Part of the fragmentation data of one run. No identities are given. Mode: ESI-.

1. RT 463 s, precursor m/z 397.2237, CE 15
High (over 40%) | 397.229
Mid (10 to 40%) | 66.024, 97.078, 101.937, 113.024, 206.130, 221.157, 307.089
Low (up to 10%) | 85.028, 277.031

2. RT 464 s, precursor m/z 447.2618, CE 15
High (over 40%) | 271.227
Mid (10 to 40%) | 181.091, 272.228, 275.824, 327.183, 366.009, 383.228, 389.287, 390.036, 447.265

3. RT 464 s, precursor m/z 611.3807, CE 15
High (over 40%) | 611.386
Mid (10 to 40%) | 194.904, 226.136, 265.147, 325.181, 364.161, 392.962, 546.149, 553.715
Low (up to 10%) | 453.155

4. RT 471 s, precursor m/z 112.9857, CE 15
High (over 40%) | 99.926
Mid (10 to 40%) | 100.059
Low (up to 10%) | 96.375, 101.054, 103.730

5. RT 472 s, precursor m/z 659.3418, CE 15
High (over 40%) | 184.866, 318.905, 591.355, 593.358, 595.016, 604.038
Mid (10 to 40%) | 206.895, 266.847, 374.836, 615.002

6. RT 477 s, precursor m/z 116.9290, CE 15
High (over 40%) | 99.926, 116.929
Mid (10 to 40%) | 89.101, 100.926
Low (up to 10%) | 69.968, 92.956, 99.965, 101.932

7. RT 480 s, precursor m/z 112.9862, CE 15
High (over 40%) | 99.925
Low (up to 10%) | 50.728, 80.534, 97.932, 101.373

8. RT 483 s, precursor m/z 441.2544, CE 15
High (over 40%) | 441.251, 441.261
Mid (10 to 40%) | 142.935, 179.146, 183.012, 293.179, 361.095, 375.243, 378.051, 397.105

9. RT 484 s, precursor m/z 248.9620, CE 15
High (over 40%) | 96.058, 148.900, 175.078, 185.209, 236.065
Mid (10 to 40%) | 155.070, 219.136, 232.139

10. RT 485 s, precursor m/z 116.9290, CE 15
High (over 40%) | 99.926, 100.928, 116.929
Mid (10 to 40%) | 80.915, 101.924
Low (up to 10%) | 83.929

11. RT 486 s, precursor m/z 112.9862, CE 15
High (over 40%) | 99.925
Mid (10 to 40%) | 63.967, 99.940
Low (up to 10%) | 107.853

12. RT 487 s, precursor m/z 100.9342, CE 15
High (over 40%) | 99.925

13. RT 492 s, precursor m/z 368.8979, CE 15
High (over 40%) | 141.935, 145.914, 173.082, 174.865, 189.114, 288.949, 325.185, 335.868, 368.895
Mid (10 to 40%) | 148.054

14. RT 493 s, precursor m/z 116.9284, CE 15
High (over 40%) | 99.925
Mid (10 to 40%) | 56.959, 76.020, 98.130, 99.933, 116.928

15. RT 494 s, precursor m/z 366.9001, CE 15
High (over 40%) | 116.930, 147.927, 172.991, 231.182, 240.845, 286.942, 288.935, 290.806, 325.192, 366.897

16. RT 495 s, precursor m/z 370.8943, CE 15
High (over 40%) | 101.939, 135.043, 143.871, 173.022, 174.865, 182.061, 252.121, 268.788, 326.179, 352.099

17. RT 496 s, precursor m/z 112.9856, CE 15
High (over 40%) | 99.926
Mid (10 to 40%) | 83.930, 98.333

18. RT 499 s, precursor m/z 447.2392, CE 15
High (over 40%) | 57.088, 107.938, 116.925, 200.031, 209.085, 236.204, 369.874, 399.182, 431.102, 431.247

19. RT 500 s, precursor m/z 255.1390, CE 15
High (over 40%) | 116.929, 129.903, 135.046, 149.907
Mid (10 to 40%) | 99.924

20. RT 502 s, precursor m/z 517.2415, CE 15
High (over 40%) | 449.255
Mid (10 to 40%) | 450.258, 517.242
Low (up to 10%) | 451.263

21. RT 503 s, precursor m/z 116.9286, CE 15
High (over 40%) | 99.926
Mid (10 to 40%) | 100.928, 116.928
Low (up to 10%) | 100.924, 101.924

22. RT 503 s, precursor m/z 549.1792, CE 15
High (over 40%) | 210.821, 254.794, 368.802, 399.244, 481.744, 483.261, 488.313
Mid (10 to 40%) | 100.926, 506.216, 509.186

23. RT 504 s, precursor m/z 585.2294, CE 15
High (over 40%) | 226.098, 229.114, 232.830, 268.869, 290.871, 307.092, 389.231, 399.122, 450.261, 522.661

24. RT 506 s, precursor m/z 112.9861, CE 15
High (over 40%) | 99.927
Low (up to 10%) | 97.933

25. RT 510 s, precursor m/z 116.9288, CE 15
High (over 40%) | 99.926, 116.928
Mid (10 to 40%) | 51.906, 81.044, 100.021, 100.130

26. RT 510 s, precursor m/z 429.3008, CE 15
High (over 40%) | 151.993, 161.907, 178.914, 232.829, 233.832, 242.995, 274.214, 323.802, 384.779, 429.302

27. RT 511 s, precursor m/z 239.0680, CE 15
High (over 40%) | 85.003, 115.922, 132.904, 148.902, 149.044, 176.035, 185.021, 207.041, 239.065
Mid (10 to 40%) | 152.911

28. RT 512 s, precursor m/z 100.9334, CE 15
High (over 40%) | 84.931

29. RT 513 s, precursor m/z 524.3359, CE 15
High (over 40%) | 464.315
Mid (10 to 40%) | 465.318
Low (up to 10%) | 152.997, 218.214, 323.028, 351.397, 375.231, 376.230, 379.757, 466.318

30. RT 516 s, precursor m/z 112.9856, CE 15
High (over 40%) | 99.926
Mid (10 to 40%) | 97.933

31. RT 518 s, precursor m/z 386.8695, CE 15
High (over 40%) | 225.914
Mid (10 to 40%) | 99.926, 134.895, 226.915, 227.911, 244.888, 246.884, 386.870
Low (up to 10%) | 189.939, 209.919

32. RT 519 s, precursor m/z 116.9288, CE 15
High (over 40%) | 99.926
Mid (10 to 40%) | 100.063, 103.862

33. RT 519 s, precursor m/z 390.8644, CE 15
High (over 40%) | 134.897, 183.165, 227.912
Mid (10 to 40%) | 146.960, 201.025, 202.990, 225.911, 226.914, 234.848, 355.893

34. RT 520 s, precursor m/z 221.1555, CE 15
High (over 40%) | 156.950

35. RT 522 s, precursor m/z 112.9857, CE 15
High (over 40%) | 99.925
Mid (10 to 40%) | 81.894, 83.930

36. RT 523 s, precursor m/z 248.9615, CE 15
High (over 40%) | 64.558, 235.089

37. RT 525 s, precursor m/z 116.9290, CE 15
High (over 40%) | 99.926, 116.930
Mid (10 to 40%) | 77.095, 96.973, 100.924, 101.930, 116.925
Low (up to 10%) | 61.019, 96.109, 107.982

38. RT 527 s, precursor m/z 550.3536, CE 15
High (over 40%) | 490.328
Mid (10 to 40%) | 491.334
Low (up to 10%) | 103.050, 218.008, 401.246, 491.316, 492.336

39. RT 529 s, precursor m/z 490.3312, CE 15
High (over 40%) | 343.083, 490.329
Mid (10 to 40%) | 99.925, 112.987, 179.880, 218.842, 236.126, 286.934, 378.769, 402.246

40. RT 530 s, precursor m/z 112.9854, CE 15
High (over 40%) | 99.927
Mid (10 to 40%) | 59.084
Low (up to 10%) | 51.053, 53.965

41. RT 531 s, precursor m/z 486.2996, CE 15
High (over 40%) | 486.299
Mid (10 to 40%) | 196.039, 214.155
Low (up to 10%) | 78.957, 122.001, 140.011, 189.852, 196.035, 292.793, 427.264

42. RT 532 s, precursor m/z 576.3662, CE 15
High (over 40%) | 158.868, 274.884, 414.964, 490.294, 516.339, 516.349
Mid (10 to 40%) | 199.859, 207.201, 330.743, 367.000

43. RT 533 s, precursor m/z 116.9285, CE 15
High (over 40%) | 99.926, 116.929
Mid (10 to 40%) | 80.935, 100.926
Low (up to 10%) | 77.903, 101.849, 109.868

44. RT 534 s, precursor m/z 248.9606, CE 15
High (over 40%) | 108.029, 167.040, 181.192, 239.850

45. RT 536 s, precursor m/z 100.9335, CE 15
High (over 40%) | 99.925, 100.924

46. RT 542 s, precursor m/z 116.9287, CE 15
High (over 40%) | 99.925
Mid (10 to 40%) | 100.925, 101.925, 116.928

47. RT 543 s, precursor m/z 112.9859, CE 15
High (over 40%) | 99.926
Mid (10 to 40%) | 97.931

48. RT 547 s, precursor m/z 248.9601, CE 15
High (over 40%) | 102.929, 116.927, 136.002, 148.902
Mid (10 to 40%) | 217.812, 232.835

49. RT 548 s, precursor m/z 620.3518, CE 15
High (over 40%) | 112.985, 114.935, 116.927, 424.210, 441.684, 478.332
Mid (10 to 40%) | 100.097, 242.225, 288.870, 492.342

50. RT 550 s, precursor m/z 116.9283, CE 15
High (over 40%) | 99.926, 116.929
Mid (10 to 40%) | 100.924
Low (up to 10%) | 101.924

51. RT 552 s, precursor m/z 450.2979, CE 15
High (over 40%) | 66.890, 112.985, 253.261, 450.300
Mid (10 to 40%) | 116.930, 162.960, 196.034, 236.896, 253.857, 383.227

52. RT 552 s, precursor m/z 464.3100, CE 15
High (over 40%) | 59.016, 402.251, 464.305
Mid (10 to 40%) | 79.101, 189.851, 225.146, 261.986, 303.897, 378.182, 383.176

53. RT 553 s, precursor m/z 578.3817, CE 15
High (over 40%) | 518.361
Mid (10 to 40%) | 519.363
Low (up to 10%) | 168.043, 220.147, 520.364

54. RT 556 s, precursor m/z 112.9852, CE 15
High (over 40%) | 99.925
Mid (10 to 40%) | 63.380

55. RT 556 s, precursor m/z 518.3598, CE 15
High (over 40%) | 79.105, 168.045, 254.256, 317.956, 342.771, 363.058, 385.432, 389.373, 429.275, 430.289

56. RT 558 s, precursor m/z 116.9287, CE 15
High (over 40%) | 99.927
Mid (10 to 40%) | 75.051, 75.074, 83.026, 85.997, 98.992, 100.926, 106.845, 116.928
Low (up to 10%) | 60.969

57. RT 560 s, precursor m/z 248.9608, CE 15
High (over 40%) | 99.925, 109.933, 124.008, 134.896, 168.863, 190.049, 192.967

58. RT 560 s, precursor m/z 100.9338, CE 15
High (over 40%) | 100.931

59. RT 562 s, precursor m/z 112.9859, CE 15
High (over 40%) | 63.004, 99.926
Mid (10 to 40%) | 55.027, 81.941, 85.876, 87.092, 96.102, 97.052, 97.930, 99.932

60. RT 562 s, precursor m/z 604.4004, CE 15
High (over 40%) | 112.985, 544.371, 544.385, 545.385
Mid (10 to 40%) | 100.935, 166.070, 316.950, 474.672, 546.077, 546.387

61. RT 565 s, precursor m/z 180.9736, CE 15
High (over 40%) | 119.051, 166.866
Mid (10 to 40%) | 99.927, 119.046

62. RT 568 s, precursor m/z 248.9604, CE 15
High (over 40%) | 53.677, 116.928, 134.024

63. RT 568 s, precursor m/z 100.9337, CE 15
High (over 40%) | 99.925

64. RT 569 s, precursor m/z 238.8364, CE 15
High (over 40%) | 116.919, 116.926, 132.907, 148.911, 150.913, 160.039, 161.027, 173.085, 191.955, 238.838

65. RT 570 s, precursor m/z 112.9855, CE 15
High (over 40%) | 99.926
Mid (10 to 40%) | 82.113
Low (up to 10%) | 54.904, 72.085, 76.951, 91.995, 104.887

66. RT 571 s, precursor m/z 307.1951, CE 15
High (over 40%) | 96.960, 307.196
Mid (10 to 40%) | 116.928, 183.011, 199.014, 238.837
Low (up to 10%) | 193.053, 223.036, 225.052, 239.834

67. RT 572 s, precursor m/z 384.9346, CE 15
High (over 40%) | 99.923, 112.986, 184.903, 185.992, 194.081, 255.236, 340.201
Mid (10 to 40%) | 191.089, 206.893, 272.792

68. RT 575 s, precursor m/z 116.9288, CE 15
High (over 40%) | 99.925, 116.928
Mid (10 to 40%) | 100.926, 102.930
Low (up to 10%) | 101.925

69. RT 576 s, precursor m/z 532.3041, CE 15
High (over 40%) | 464.315
Mid (10 to 40%) | 116.931, 267.271, 405.281, 465.309, 465.318, 466.326, 466.338
Low (up to 10%) | 102.933, 164.897

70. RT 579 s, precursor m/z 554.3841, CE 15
High (over 40%) | 494.363, 495.364
Mid (10 to 40%) | 490.331
Low (up to 10%) | 111.083, 126.952, 168.043, 219.088, 223.037, 349.667, 385.260

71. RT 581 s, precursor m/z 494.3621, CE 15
High (over 40%) | 405.283, 494.361
Mid (10 to 40%) | 100.936, 138.909, 168.045, 189.977, 274.895, 288.868, 339.190, 390.317

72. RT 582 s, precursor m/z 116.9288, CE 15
High (over 40%) | 53.067, 99.925, 116.929
Mid (10 to 40%) | 54.006, 83.931, 85.121, 95.949, 96.041, 99.929, 100.927

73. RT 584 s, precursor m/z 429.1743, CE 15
High (over 40%) | 116.931, 117.928, 160.901, 162.916, 187.923, 201.942, 238.834, 250.985, 279.847, 293.315

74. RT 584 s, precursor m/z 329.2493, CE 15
High (over 40%) | 84.046, 100.931, 121.946, 196.063, 196.948, 205.194, 223.996, 273.108, 283.326, 292.800

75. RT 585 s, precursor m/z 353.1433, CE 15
High (over 40%) | 99.927, 116.928
Mid (10 to 40%) | 117.930, 132.973, 183.054, 197.028, 216.167, 223.789, 272.129, 311.164

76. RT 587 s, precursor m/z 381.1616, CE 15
High (over 40%) | 116.929, 117.929, 118.930, 137.011, 180.886, 336.169, 381.159
Mid (10 to 40%) | 112.988, 142.942, 363.157

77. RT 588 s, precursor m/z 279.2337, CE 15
High (over 40%) | 279.235
Mid (10 to 40%) | 70.995, 96.962, 97.935, 197.993, 232.926, 234.846, 236.839, 237.021

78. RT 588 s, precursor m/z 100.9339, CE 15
High (over 40%) | 54.891, 83.931, 94.956, 100.935

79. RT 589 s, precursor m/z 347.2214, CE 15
High (over 40%) | 100.928, 100.933, 138.910, 190.998, 210.086, 279.230, 280.235
Mid (10 to 40%) | 118.030, 146.058, 332.009

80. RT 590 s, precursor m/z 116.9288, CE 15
High (over 40%) | 99.926
Mid (10 to 40%) | 78.101, 85.913, 116.928
Low (up to 10%) | 59.021, 66.088, 70.045, 71.064, 100.929

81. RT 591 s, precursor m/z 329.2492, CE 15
High (over 40%) | 99.926, 100.933, 100.937, 265.151
Mid (10 to 40%) | 101.935, 129.097, 202.009, 231.208, 257.228, 329.245

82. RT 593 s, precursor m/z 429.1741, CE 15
High (over 40%) | 100.935, 159.893, 162.918, 163.911, 187.926, 239.839
Mid (10 to 40%) | 143.899, 146.921, 159.890, 162.914

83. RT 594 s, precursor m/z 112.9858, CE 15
High (over 40%) | 99.926
Low (up to 10%) | 100.097

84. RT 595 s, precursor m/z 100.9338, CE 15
High (over 40%) | 50.035, 74.928, 83.930, 83.934, 84.051, 86.051, 100.935

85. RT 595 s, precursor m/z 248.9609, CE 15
High (over 40%) | 116.930, 230.208, 235.120
Mid (10 to 40%) | 55.927, 112.985, 113.925, 116.927, 191.952, 232.085

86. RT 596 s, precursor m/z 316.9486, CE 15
High (over 40%) | 112.984, 112.988, 116.928, 217.850, 273.252, 277.778
Mid (10 to 40%) | 71.055, 113.991, 227.167, 255.039

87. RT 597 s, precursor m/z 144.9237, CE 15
High (over 40%) | 100.934

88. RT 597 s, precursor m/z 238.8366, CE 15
High (over 40%) | 115.920, 132.907, 135.008, 238.839
Mid (10 to 40%) | 136.054, 173.085

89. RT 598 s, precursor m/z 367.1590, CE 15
High (over 40%) | 116.929, 367.159
Mid (10 to 40%) | 99.926, 100.934, 117.929, 323.171
Low (up to 10%) | 84.939, 237.223, 305.157, 324.173

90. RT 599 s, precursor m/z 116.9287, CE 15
High (over 40%) | 99.926, 116.929
Mid (10 to 40%) | 99.931, 100.927
Low (up to 10%) | 101.923

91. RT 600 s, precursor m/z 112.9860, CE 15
High (over 40%) | 99.927
Mid (10 to 40%) | 63.896, 80.083, 83.931

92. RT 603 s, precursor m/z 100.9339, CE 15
High (over 40%) | 81.980, 81.992, 100.934
Mid (10 to 40%) | 70.095, 73.898, 83.932, 88.089

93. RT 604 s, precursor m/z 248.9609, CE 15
High (over 40%) | 112.986, 116.931, 117.056, 168.864, 174.809, 181.099

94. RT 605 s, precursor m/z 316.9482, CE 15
High (over 40%) | 116.930
Mid (10 to 40%) | 89.095, 112.986, 114.936, 116.926, 159.893, 172.993, 207.957

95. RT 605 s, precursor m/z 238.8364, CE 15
High (over 40%) | 115.920
Mid (10 to 40%) | 97.932, 99.925, 104.945, 119.144, 135.926, 209.044, 238.834

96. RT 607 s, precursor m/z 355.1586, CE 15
High (over 40%) | 116.929, 355.159
Mid (10 to 40%) | 99.926, 311.170, 312.172
Low (up to 10%) | 84.939, 100.934, 117.929, 225.224, 293.160

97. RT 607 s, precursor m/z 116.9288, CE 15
High (over 40%) | 99.926
Mid (10 to 40%) | 100.928, 116.927
Low (up to 10%) | 101.925

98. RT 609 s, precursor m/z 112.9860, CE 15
High (over 40%) | 99.926
Mid (10 to 40%) | 101.113

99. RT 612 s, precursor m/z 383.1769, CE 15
High (over 40%) | 99.928, 101.924, 102.935, 116.928, 272.789, 298.266, 383.175, 383.182
Mid (10 to 40%) | 269.999, 311.276

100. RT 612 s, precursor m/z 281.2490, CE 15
High (over 40%) | 89.000, 99.925, 100.107, 100.933, 114.934, 115.924, 116.928, 199.852, 219.098, 242.137

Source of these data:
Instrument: Waters SYNAPT G2-S
